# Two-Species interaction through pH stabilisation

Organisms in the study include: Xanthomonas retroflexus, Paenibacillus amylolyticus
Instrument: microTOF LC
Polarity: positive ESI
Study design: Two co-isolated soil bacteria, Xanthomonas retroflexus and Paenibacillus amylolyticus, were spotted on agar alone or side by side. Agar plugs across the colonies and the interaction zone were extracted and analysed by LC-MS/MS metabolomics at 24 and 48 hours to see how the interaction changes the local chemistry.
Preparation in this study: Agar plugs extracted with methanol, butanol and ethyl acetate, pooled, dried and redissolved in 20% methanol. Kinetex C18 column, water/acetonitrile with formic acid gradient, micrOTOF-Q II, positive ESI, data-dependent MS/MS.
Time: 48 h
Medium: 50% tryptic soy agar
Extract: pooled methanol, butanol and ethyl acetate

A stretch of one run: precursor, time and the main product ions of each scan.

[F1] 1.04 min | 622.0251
(622.0284 100)
(540.0081 19)
(477.9900 7)
(558.0176 5)
(393.9794 5)
(455.9886 4)
(475.9966 4)
(415.9774 3)
(541.0108 3)
(291.9503 2)
(331.9626 2)
(351.9659 2)
(413.9802 2)
(290.9344 2)
(457.9848 1)
(373.9743 1)
(274.9455 1)
(349.9731 1)
(269.9475 1)
(287.9536 1)
(186.9757 1)
(333.9644 1)
(559.0240 1)
(289.9550 1)
(126.0092 1)
(311.9572 1)
(248.9327 1)

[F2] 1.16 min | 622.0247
(622.0297 100)
(540.0070 15)
(477.9886 6)
(558.0156 4)
(393.9757 4)
(475.9953 4)
(413.9838 3)
(455.9901 3)
(289.9503 3)
(331.9597 2)
(287.9530 2)
(291.9485 2)
(415.9792 2)
(309.9630 2)
(391.9753 2)
(269.9466 2)
(351.9660 2)
(353.9633 1)
(349.9742 1)
(541.0034 1)
(290.9378 1)
(329.9651 1)
(254.9395 1)
(311.9578 1)
(395.9709 1)
(371.9650 1)

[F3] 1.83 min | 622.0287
(622.0295 100)
(540.0082 19)
(477.9898 7)
(393.9748 6)
(558.0175 5)
(455.9914 4)
(289.9511 4)
(331.9608 4)
(475.9924 4)
(413.9775 3)
(541.0045 3)
(351.9654 3)
(269.9423 3)
(457.9893 2)
(353.9606 2)
(287.9591 2)
(415.9777 2)
(290.9420 2)
(478.9755 2)
(311.9523 1)
(416.9617 1)
(329.9681 1)
(274.9393 1)
(291.9463 1)
(333.9630 1)

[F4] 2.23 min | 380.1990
(272.1481 100)
(315.1869 36)
(375.1889 32)
(200.1660 17)
(255.1261 14)
(227.1294 14)
(183.1456 10)
(130.0686 10)
(195.0945 9)
(213.1025 9)
(376.1941 7)
(273.1472 6)
(316.1917 6)
(256.1264 5)
(120.0984 5)
(157.1277 5)
(358.1615 5)
(112.1055 4)

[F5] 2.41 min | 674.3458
(244.1409 100)
(245.1429 17)
(233.1409 16)
(261.1352 11)
(147.0941 9)
(504.2472 7)
(407.1985 6)
(268.1737 6)
(227.1123 5)
(127.1065 3)
(155.1014 3)

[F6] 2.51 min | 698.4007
(312.2007 100)
(217.1320 61)
(211.1579 42)
(318.1727 39)
(183.1632 38)
(528.3032 21)
(268.1746 21)
(294.1913 21)
(313.2026 16)
(383.2341 12)
(215.1515 8)
(482.2974 8)
(199.1227 8)
(365.2245 7)
(529.3088 6)
(510.2947 6)
(381.2520 6)
(212.1618 6)
(319.1734 6)
(300.1596 5)
(295.1912 5)
(269.1764 5)
(171.1211 4)
(284.2054 4)
(218.1338 4)
(454.3057 4)
(155.0975 4)

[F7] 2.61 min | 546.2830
(233.1410 100)
(261.1342 44)
(279.1435 29)
(234.1403 19)
(136.0938 16)
(143.1317 11)
(331.1269 10)
(171.0941 10)
(376.1909 7)
(116.0918 5)
(188.1108 5)
(377.1871 5)
(262.1411 5)
(115.1047 5)
(313.1207 5)
(242.1241 4)
(211.1569 4)
(268.1725 4)
(129.1215 4)

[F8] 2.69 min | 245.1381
(154.0908 100)
(120.1013 56)
(153.0821 19)
(98.0797 18)
(172.1261 16)
(155.0940 11)
(217.1474 11)
(103.0750 11)
(112.0466 6)
(137.0902 4)

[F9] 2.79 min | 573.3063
(556.2891 100)
(169.1247 88)
(197.1186 85)
(413.2336 74)
(476.2664 69)
(217.1449 57)
(155.1005 57)
(459.2364 52)
(302.1579 47)
(430.2611 47)
(226.1336 38)
(127.1071 37)
(157.1252 37)
(112.1091 35)
(557.2906 32)
(357.2188 27)
(186.1390 27)
(245.1424 27)
(171.0976 26)
(414.2350 24)
(263.1480 24)
(214.1416 19)
(116.0927 19)
(120.1005 19)
(458.2502 19)
(129.1224 18)
(460.2503 18)
(371.2192 17)

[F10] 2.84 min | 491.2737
(229.1666 100)
(263.1498 54)
(136.0947 43)
(233.1396 36)
(245.1412 32)
(235.1554 24)
(211.1572 18)
(183.1620 18)
(261.1357 16)
(230.1690 14)
(279.1451 13)
(201.1340 10)
(264.1527 10)
(120.1002 8)
(234.1429 7)
(246.1387 7)
(116.0924 6)
(217.1437 5)
(181.1124 5)
(115.1050 5)
(262.1371 5)
(119.0690 4)
(212.1577 3)
(154.0949 3)
(189.0975 3)
(169.1437 3)
(226.1297 3)
(376.1920 3)

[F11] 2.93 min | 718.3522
(341.1905 100)
(244.1411 42)
(342.1911 17)
(245.1393 16)
(231.1291 11)
(203.1367 8)
(171.0922 7)
(217.1474 6)
(286.1502 5)
(488.2535 5)
(302.1721 4)
(120.1020 4)
(147.0954 4)
(404.1720 4)
(378.1898 4)
(155.1264 3)
(229.1640 3)
(204.1357 3)
(246.1399 3)
(226.1357 3)
(227.1195 3)

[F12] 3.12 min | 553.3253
(229.1662 100)
(326.2153 88)
(200.1542 23)
(327.2183 20)
(230.1709 11)
(155.1295 7)
(228.1443 6)
(360.1984 5)
(263.1467 5)
(195.1245 4)
(126.0754 4)
(141.1185 3)

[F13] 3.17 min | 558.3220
(263.1502 100)
(360.1990 61)
(264.1527 13)
(361.2006 12)

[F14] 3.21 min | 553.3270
(229.1661 100)
(326.2151 86)
(263.1477 26)
(360.1959 21)
(327.2136 15)
(200.1552 15)
(230.1686 12)
(247.1216 11)
(211.1541 8)
(228.1473 7)
(195.1246 7)
(201.1412 7)
(155.1045 5)

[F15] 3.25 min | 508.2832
(337.2301 100)
(244.1767 98)
(217.1465 67)
(136.0938 63)
(229.1651 54)
(365.2251 52)
(183.1631 50)
(155.0981 43)
(252.1463 36)
(338.2348 28)
(245.1466 27)
(233.1430 26)
(226.1643 22)
(240.1818 19)
(261.1336 18)
(218.1487 16)
(120.1001 14)
(399.2063 13)
(127.1054 12)
(147.1311 11)
(390.1846 9)
(119.0687 9)
(230.1676 9)
(268.1800 9)
(366.2278 9)
(211.1599 8)
(253.1499 8)
(304.7023 8)

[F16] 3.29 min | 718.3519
(341.1901 100)
(244.1413 50)
(342.1933 19)
(231.1282 14)
(203.1350 13)
(245.1424 11)
(147.0948 7)
(217.1458 6)
(120.1021 6)
(155.1334 5)
(488.2518 5)
(404.1691 4)
(378.1932 3)

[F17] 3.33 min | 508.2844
(244.1776 100)
(337.2303 96)
(217.1462 60)
(136.0940 42)
(365.2243 42)
(155.0984 40)
(183.1642 40)
(252.1456 32)
(233.1407 24)
(120.1009 20)
(226.1670 19)
(240.1823 18)
(261.1356 18)
(338.2321 18)
(245.1494 15)
(218.1489 13)
(147.1307 13)
(484.2935 11)
(304.7031 11)
(366.2252 9)
(302.1639 8)
(127.1061 7)
(129.1196 7)
(399.2073 7)
(137.0953 6)
(371.2161 6)
(454.3055 5)
(253.1522 5)

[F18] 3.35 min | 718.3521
(341.1880 100)
(244.1402 44)
(342.1906 18)
(231.1271 11)
(171.0930 10)
(488.2496 8)
(217.1437 8)
(203.1354 7)
(404.1688 7)
(245.1389 7)
(378.1864 6)
(324.1664 6)
(187.1183 5)

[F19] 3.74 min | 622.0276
(622.0319 100)
(540.0076 17)
(477.9910 7)
(558.0186 4)
(413.9769 4)
(475.9956 4)
(393.9755 4)
(331.9611 4)
(318.1846 3)
(415.9779 3)
(351.9711 3)
(455.9949 3)
(233.1768 3)
(261.1692 3)
(120.0997 2)
(289.9553 2)
(541.0073 2)
(189.1022 2)
(311.9566 2)
(291.9492 2)
(287.9617 1)
(171.0920 1)
(269.9485 1)
(126.0113 1)
(349.9703 1)
(360.1929 1)
(391.9795 1)
(353.9682 1)

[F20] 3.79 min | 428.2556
(298.1852 100)
(263.1494 70)
(397.2494 60)
(199.1225 53)
(197.1416 50)
(169.1491 31)
(171.1303 31)
(296.2054 31)
(280.1754 29)
(369.2545 17)
(398.2528 15)
(299.1861 14)
(264.1502 9)
(236.1530 8)
(395.2643 8)
(181.1113 7)
(200.1210 7)
(270.1901 6)
(379.2357 6)
(153.1197 6)
(279.1774 5)
(281.1775 5)
(198.1426 5)
(155.1025 5)
(297.2050 5)
(360.1985 5)
(370.2595 4)
(209.1144 4)

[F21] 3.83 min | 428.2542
(298.1855 100)
(263.1494 56)
(397.2489 55)
(199.1211 45)
(296.2065 34)
(197.1436 31)
(280.1746 31)
(171.1286 27)
(169.1498 24)
(369.2539 17)
(398.2539 16)
(299.1861 16)
(379.2365 10)
(360.1991 8)
(236.1514 8)
(279.1763 8)
(234.1756 8)
(281.1783 7)
(297.2077 7)
(209.1132 6)
(395.2652 6)
(200.1205 6)
(198.1477 6)
(264.1486 5)

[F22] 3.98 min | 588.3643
(245.1401 100)
(217.1459 72)
(211.1579 67)
(358.2193 54)
(183.1646 50)
(120.1010 34)
(231.1828 23)
(324.2366 21)
(246.1425 20)
(471.2970 15)
(199.1936 13)
(359.2217 13)
(441.3099 13)
(443.3051 11)
(184.1647 9)
(218.1501 8)
(227.1866 7)
(212.1591 5)
(340.2091 4)
(472.3015 4)
(330.2210 4)
(588.3705 4)
(444.3039 4)
(342.2411 3)
(442.3144 3)
(263.1459 3)
(296.2401 3)

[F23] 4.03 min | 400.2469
(214.1429 100)
(197.1176 63)
(169.1238 54)
(112.1066 51)
(249.1112 41)
(311.1911 36)
(217.1474 31)
(186.1482 25)
(127.1072 17)

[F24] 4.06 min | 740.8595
(263.1497 100)
(226.1680 22)
(217.1465 20)
(233.1059 19)
(264.1494 14)
(245.1377 12)
(389.2204 9)
(261.1009 9)
(185.1062 9)
(326.1796 8)
(167.0973 7)
(714.3807 7)
(129.1224 5)
(120.1020 5)
(181.1106 4)
(340.1385 4)
(209.1036 4)
(227.1631 4)
(551.3169 4)
(633.3310 4)
(470.2717 4)
(358.1494 3)
(361.2297 3)
(371.2179 3)
(634.3375 3)
(489.2426 3)

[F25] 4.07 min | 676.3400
(263.1487 100)
(226.1663 23)
(217.1441 12)
(376.1724 10)
(245.1404 9)
(389.2212 9)
(326.1790 8)
(264.1509 8)
(120.1008 8)
(181.1103 7)
(473.2249 7)
(417.2246 5)
(360.1957 5)
(536.2887 5)
(228.1422 5)
(189.1011 5)
(209.1043 4)
(169.1499 4)
(166.1063 4)
(489.2346 4)
(129.1247 4)

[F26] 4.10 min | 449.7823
(430.2612 100)
(413.2355 31)
(214.1437 28)
(169.1233 27)
(431.2623 25)
(197.1161 21)
(441.2271 15)
(183.1637 12)
(311.1919 11)
(112.1076 9)
(155.0988 8)
(414.2393 8)
(157.1245 8)
(142.1133 7)
(217.1466 7)
(186.1523 7)
(231.1827 7)
(154.1132 5)
(274.1659 5)
(127.1048 4)
(156.1096 4)
(294.1643 4)
(266.1703 3)
(432.2675 3)
(211.1600 3)
(140.0990 3)
(371.2136 3)

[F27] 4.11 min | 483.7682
(263.1490 100)
(169.1489 63)
(296.2063 60)
(197.1423 55)
(360.1978 51)
(395.2711 34)
(310.1482 25)
(409.2127 22)
(381.2189 19)
(264.1501 13)
(361.2005 12)
(292.1406 12)
(140.0888 11)
(393.2569 10)
(297.2104 10)
(367.2747 9)
(294.1899 9)
(170.1507 9)
(198.1458 8)
(311.1522 7)
(268.2107 7)
(120.1021 6)
(410.2177 5)
(266.1272 5)
(337.1955 4)
(396.2775 4)
(394.2572 4)
(185.1072 4)

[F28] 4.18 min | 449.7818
(430.2607 100)
(413.2336 31)
(169.1249 25)
(214.1433 24)
(431.2613 24)
(197.1173 22)
(183.1639 15)
(441.2287 15)
(142.1151 11)
(231.1822 10)
(112.1080 8)
(414.2392 8)
(157.1243 8)
(311.1921 8)
(217.1462 7)
(155.0994 6)
(294.1637 5)
(432.2628 5)
(154.1130 5)
(120.1008 4)
(186.1491 4)
(215.1438 4)
(442.2394 4)
(140.1012 4)
(302.1600 4)
(127.1049 3)

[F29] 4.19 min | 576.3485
(404.7334 100)
(390.7367 71)
(342.2108 48)
(405.2328 42)
(183.1649 32)
(391.2389 31)
(356.2065 27)
(410.2521 27)
(231.1809 21)
(211.1584 21)
(155.0970 20)
(331.2012 19)
(342.7148 18)
(127.1066 16)
(467.2791 14)
(317.2075 14)
(447.2762 14)
(391.7388 12)
(564.3306 12)
(313.7082 12)
(405.7376 12)
(240.1679 12)
(314.2010 11)
(254.1623 9)
(458.2556 9)
(393.2292 9)
(331.7018 8)
(376.2383 7)

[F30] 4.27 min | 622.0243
(622.0293 100)
(540.0089 18)
(477.9919 7)
(558.0141 5)
(393.9766 5)
(455.9898 4)
(475.9958 4)
(413.9800 3)
(415.9774 3)
(289.9508 3)
(351.9655 2)
(331.9604 2)
(349.9710 2)
(287.9633 1)
(411.9852 1)
(269.9512 1)
(288.9457 1)
(457.9832 1)
(291.9457 1)
(352.9530 1)
(247.9449 1)
(541.0182 1)
(333.9558 1)
(267.9506 1)
(311.9578 1)
(373.9709 1)
